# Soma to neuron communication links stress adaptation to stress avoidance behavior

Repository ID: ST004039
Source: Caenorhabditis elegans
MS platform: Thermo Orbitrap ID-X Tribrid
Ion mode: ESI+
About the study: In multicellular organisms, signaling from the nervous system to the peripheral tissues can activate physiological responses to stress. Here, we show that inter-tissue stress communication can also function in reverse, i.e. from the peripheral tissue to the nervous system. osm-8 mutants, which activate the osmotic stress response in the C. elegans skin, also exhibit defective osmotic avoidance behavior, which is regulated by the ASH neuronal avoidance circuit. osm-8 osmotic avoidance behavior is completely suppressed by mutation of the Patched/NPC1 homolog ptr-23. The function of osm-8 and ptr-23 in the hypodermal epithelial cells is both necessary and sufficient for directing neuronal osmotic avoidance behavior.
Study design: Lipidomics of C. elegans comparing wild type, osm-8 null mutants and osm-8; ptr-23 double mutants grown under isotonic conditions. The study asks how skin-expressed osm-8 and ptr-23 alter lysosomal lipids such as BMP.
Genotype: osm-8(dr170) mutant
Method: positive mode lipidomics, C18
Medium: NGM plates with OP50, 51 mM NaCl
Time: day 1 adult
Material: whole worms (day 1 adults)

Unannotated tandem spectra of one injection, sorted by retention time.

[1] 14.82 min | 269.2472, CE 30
147.0806	100.0%
250.9369	96.3%
242.9682	89.8%
177.9830	86.6%

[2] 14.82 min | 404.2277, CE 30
88.1120	100.0%
102.1275	28.7%
159.8917	23.9%
206.9189	22.9%

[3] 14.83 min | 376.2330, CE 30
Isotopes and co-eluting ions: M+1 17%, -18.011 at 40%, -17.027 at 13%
88.1120	100.0%
251.2631	30.9%
86.7914	29.7%
142.3837	27.5%

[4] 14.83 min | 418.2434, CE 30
88.1120	100.0%
102.1279	38.3%
59.0606	36.1%
151.1836	32.1%
404.0431	31.8%
122.1553	27.6%

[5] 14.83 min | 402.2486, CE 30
88.1121	100.0%
102.1277	53.6%
113.9299	32.5%
346.2118	32.2%
171.9126	31.5%

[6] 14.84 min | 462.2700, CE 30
88.1119	100.0%
70.1750	70.1%
56.7251	68.0%
174.0672	66.1%
367.3552	64.8%
185.7069	58.3%
129.1966	58.0%
282.3554	52.1%
56.4631	50.7%

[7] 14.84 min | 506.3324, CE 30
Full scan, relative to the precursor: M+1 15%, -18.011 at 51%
88.1120	100.0%
59.0603	52.9%
115.8295	24.3%
204.1635	24.1%
54.5033	23.5%
65.3794	22.5%
88.3081	20.7%

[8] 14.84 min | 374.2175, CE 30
88.1121	100.0%
52.4561	41.6%
182.3920	39.4%
70.4812	35.0%
60.8289	34.8%
93.4934	34.3%
82.3911	33.8%

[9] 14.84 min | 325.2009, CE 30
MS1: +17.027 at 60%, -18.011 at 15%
95.8744	100.0%
177.8288	99.5%
133.0570	93.7%
60.0587	89.1%
304.1195	88.3%

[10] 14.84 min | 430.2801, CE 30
88.1119	100.0%
73.7306	29.0%
117.3142	26.3%

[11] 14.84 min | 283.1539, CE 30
261.8989	100.0%
53.9173	88.6%
119.9165	87.0%
137.9515	82.9%
181.9592	82.4%
53.9440	77.2%
162.8436	76.4%
53.9767	75.5%
128.1293	74.9%
58.0322	73.4%
175.1702	72.9%
55.0567	72.5%
142.8704	72.0%
98.9207	70.8%

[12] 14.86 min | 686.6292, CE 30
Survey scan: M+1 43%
483.2230	100.0%
432.7864	96.0%
286.7289	83.1%

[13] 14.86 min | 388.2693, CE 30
88.1117	100.0%
59.0604	17.1%
143.1727	12.4%
126.8656	11.6%

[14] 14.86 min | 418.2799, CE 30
88.1119	100.0%
59.0602	55.8%
74.0968	42.3%
102.1274	42.0%
236.8042	25.8%
51.9071	25.4%
58.9172	25.3%
52.0353	25.2%

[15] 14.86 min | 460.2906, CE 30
88.1121	100.0%
159.0659	89.3%
383.3160	64.4%
119.0856	47.9%
59.0603	45.7%
102.1276	41.8%
136.1374	37.5%
65.9293	29.0%
66.9904	28.4%

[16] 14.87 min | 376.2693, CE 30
88.1121	100.0%
59.0604	47.9%
113.0588	32.2%
50.1102	31.7%
122.5204	30.9%
154.4683	27.6%
172.3322	27.5%
196.7289	27.1%
102.5275	26.4%

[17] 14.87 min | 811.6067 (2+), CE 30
184.0733	100.0%
222.0142	34.5%
628.5467	20.7%
752.5416	20.1%
1094.2351	11.7%
565.3163	10.8%
1357.3229	10.3%
732.5394	10.2%

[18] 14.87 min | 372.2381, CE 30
88.1117	100.0%
116.6382	23.4%
74.2660	22.5%
110.4653	22.2%
231.2938	21.9%
71.1351	21.5%
246.5257	21.0%
79.7404	20.5%
169.0868	20.2%

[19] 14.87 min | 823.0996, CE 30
146.9817	100.0%
639.5322	56.2%
763.5255	28.1%
617.5497	24.9%
640.5364	24.3%
86.0963	21.3%
764.5274	12.1%
618.5519	11.7%
184.0738	5.6%

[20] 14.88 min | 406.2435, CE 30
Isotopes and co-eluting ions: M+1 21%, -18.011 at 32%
97.0645	100.0%
73.8434	96.0%
90.8652	93.2%
187.6117	93.2%
192.3770	88.6%

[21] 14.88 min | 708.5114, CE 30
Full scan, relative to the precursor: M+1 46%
551.3285	100.0%
495.2653	94.7%
607.3914	77.5%
663.4494	32.7%
439.2053	20.6%
608.3960	11.1%
496.2728	8.1%
551.2208	7.5%
552.3351	6.1%
330.9773	5.0%
508.1330	4.9%
157.0979	4.7%
171.9367	4.4%

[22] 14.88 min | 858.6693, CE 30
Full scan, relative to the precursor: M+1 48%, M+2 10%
184.0734	100.0%
704.4434	8.2%
164.0398	7.6%
165.1411	6.9%
294.2638	6.7%
142.0459	6.5%

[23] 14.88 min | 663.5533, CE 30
495.2657	100.0%
551.3284	51.2%
439.2028	25.9%
663.5607	19.7%
607.3890	17.6%
496.2698	15.9%
552.3344	6.9%
383.1398	4.6%

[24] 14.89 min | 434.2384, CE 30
88.1122	100.0%
74.0965	42.6%
59.0604	34.6%
154.0290	24.4%

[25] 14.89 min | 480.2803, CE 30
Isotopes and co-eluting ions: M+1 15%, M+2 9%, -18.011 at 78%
88.1120	100.0%
339.2914	70.9%
65.7747	47.8%
51.8240	47.0%
151.6182	45.9%
157.6844	45.4%
78.6658	42.2%
67.6309	41.9%
63.6991	40.8%

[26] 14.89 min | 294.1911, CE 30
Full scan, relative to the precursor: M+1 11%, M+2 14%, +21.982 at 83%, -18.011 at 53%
71.9342	100.0%
68.1907	91.2%
61.0138	90.1%
255.3558	84.3%

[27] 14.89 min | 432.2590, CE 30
88.1117	100.0%
52.7050	14.4%
196.7053	14.4%
189.8496	13.6%
67.9047	13.3%
61.8357	12.5%

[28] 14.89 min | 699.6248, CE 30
113.0600	100.0%
138.0268	53.1%
292.7771	52.7%
289.7765	49.2%
132.0127	47.3%
73.9088	43.0%

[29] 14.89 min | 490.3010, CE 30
88.1120	100.0%
59.0605	56.1%
189.1438	23.2%
82.6857	23.0%
93.3955	22.3%
103.5547	21.1%

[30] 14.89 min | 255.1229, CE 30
228.0692	100.0%
85.9609	98.7%
54.9627	95.5%
207.2274	95.5%

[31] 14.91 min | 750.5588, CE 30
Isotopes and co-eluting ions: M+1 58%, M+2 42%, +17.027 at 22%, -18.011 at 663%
88.1119	100.0%
707.4962	4.5%
164.0078	3.2%
120.9672	3.2%

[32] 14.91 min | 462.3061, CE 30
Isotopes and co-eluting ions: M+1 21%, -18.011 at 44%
88.1120	100.0%
102.1275	77.9%
177.1975	38.2%
74.0965	31.1%

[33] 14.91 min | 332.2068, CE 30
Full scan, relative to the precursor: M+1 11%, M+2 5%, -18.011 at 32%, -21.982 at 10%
88.1123	100.0%
169.0856	59.3%
56.9982	47.3%
95.0851	45.3%
213.9464	41.0%

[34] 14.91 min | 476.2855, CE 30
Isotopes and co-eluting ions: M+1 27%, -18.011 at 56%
88.1121	100.0%
87.8597	50.1%
58.1062	44.7%
205.4708	44.7%
60.8405	42.5%
85.4778	41.0%
66.5780	40.9%
221.0407	40.8%
114.3204	39.6%
52.6601	38.4%
107.0536	36.5%

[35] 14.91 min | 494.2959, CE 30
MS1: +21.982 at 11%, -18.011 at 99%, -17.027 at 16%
219.8861	100.0%
99.0440	93.8%
118.5997	86.7%
53.2245	85.7%
57.8364	79.4%
142.8109	77.4%
122.5194	76.6%
176.0546	75.5%

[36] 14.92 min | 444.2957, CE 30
88.1120	100.0%
277.9359	34.9%
400.9295	34.2%
372.2255	32.5%
364.7433	30.3%

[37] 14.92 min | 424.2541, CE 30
341.3271	100.0%
239.1490	65.3%
138.0927	57.8%
185.0734	54.7%
133.0856	53.4%
78.9851	51.7%
90.0562	49.7%
149.8282	46.4%

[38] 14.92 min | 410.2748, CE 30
350.5858	100.0%
66.4222	94.5%
87.9141	91.4%
112.4867	89.8%
107.7860	88.6%
55.4880	85.4%

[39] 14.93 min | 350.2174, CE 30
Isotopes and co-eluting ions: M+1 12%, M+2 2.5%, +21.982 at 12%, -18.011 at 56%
282.0053	100.0%
65.0911	88.8%
82.1330	86.4%
161.3752	85.8%
57.1025	83.9%
62.9040	83.5%
62.3360	77.2%

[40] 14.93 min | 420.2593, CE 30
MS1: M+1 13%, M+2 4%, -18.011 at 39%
88.1124	100.0%
223.9388	92.1%
71.7133	91.4%
98.5263	89.8%
55.1618	89.1%
160.4679	82.2%

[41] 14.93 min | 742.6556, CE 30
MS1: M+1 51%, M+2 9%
88.1119	100.0%
603.5329	24.4%
89.1155	16.6%
81.0699	4.8%

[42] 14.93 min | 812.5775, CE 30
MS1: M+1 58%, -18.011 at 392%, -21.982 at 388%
222.0135	100.0%
184.0732	59.8%
120.9659	14.0%
591.5662	10.6%
711.5292	9.4%
124.0367	5.4%
86.0964	4.6%
222.0414	4.0%
85.1009	3.8%

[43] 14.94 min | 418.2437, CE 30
88.1120	100.0%
59.0603	31.7%
102.1276	30.5%
64.0193	30.2%
330.6593	29.1%
55.0253	27.3%

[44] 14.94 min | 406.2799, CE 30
88.1119	100.0%
64.0015	41.3%
188.2251	40.4%
268.9179	33.3%

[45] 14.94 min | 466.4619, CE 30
466.4616	100.0%
88.1119	16.9%
283.2643	9.2%
246.8040	8.3%
97.0646	7.8%
61.9112	7.3%
123.0809	7.1%

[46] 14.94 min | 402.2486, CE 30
102.1276	100.0%
88.1120	95.5%
60.0280	38.6%
169.0863	36.5%
50.0339	36.3%
165.0865	33.7%
58.0252	33.7%
231.9798	33.5%
116.0839	33.3%
111.9187	30.5%

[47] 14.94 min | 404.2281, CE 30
88.1121	100.0%
66.9545	27.5%
59.0603	27.1%
183.2774	25.9%
208.6378	22.6%

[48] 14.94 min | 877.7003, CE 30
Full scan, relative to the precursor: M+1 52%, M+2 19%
165.5544	100.0%
148.8419	96.2%
106.3786	81.5%

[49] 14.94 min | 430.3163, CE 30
88.1120	100.0%
54.1510	32.1%
95.7620	31.1%
161.7548	28.2%
72.5948	27.3%
150.3269	26.9%

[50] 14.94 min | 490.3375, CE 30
88.1118	100.0%
59.0602	24.4%
176.4055	19.9%
53.4186	19.5%
97.0646	18.7%
80.7741	18.4%
159.6415	18.3%
52.3928	17.9%
59.5075	16.6%
53.3572	16.0%

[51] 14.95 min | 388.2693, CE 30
88.1118	100.0%
127.7067	13.5%
158.7135	12.1%
118.4896	12.0%
203.4691	11.9%

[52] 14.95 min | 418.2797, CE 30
88.1120	100.0%
249.8297	33.8%
160.1053	32.3%
238.9668	30.2%
275.7896	30.2%
74.0964	29.9%
172.2101	29.2%
278.2643	26.7%
57.9665	26.6%

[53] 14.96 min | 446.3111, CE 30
88.1120	100.0%
102.1275	24.1%
254.8961	15.3%
99.0448	15.2%

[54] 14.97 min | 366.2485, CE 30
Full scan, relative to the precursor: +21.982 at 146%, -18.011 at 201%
101.9550	100.0%
323.7827	90.1%
284.2965	84.5%
56.9052	79.1%

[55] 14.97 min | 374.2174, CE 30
88.1122	100.0%
97.7078	37.8%
82.2988	29.7%
350.1749	29.1%
172.9146	24.8%

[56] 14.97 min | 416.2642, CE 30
88.1119	100.0%
211.7335	24.2%
113.5139	23.9%
164.4895	20.5%
175.0193	20.4%
123.2028	19.9%
77.2315	19.3%

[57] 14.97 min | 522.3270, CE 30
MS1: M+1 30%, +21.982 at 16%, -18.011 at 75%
88.1124	100.0%
97.0647	69.2%
59.0604	64.7%
139.9501	64.6%

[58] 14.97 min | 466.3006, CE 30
59.0604	100.0%
88.1122	68.4%
225.0638	62.3%

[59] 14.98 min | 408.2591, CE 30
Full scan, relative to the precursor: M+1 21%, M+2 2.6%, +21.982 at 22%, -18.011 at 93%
195.1227	100.0%
74.0964	99.9%
53.9555	81.4%
94.0739	76.1%
101.0605	73.4%

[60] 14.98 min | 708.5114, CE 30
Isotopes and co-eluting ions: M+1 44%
551.3283	100.0%
495.2669	88.3%
607.3900	69.8%
663.4556	33.5%
439.2028	12.0%
608.3984	10.3%
552.3342	9.4%
496.2707	8.7%
664.4553	5.0%
302.8637	4.5%
424.3300	4.4%
648.9199	4.1%
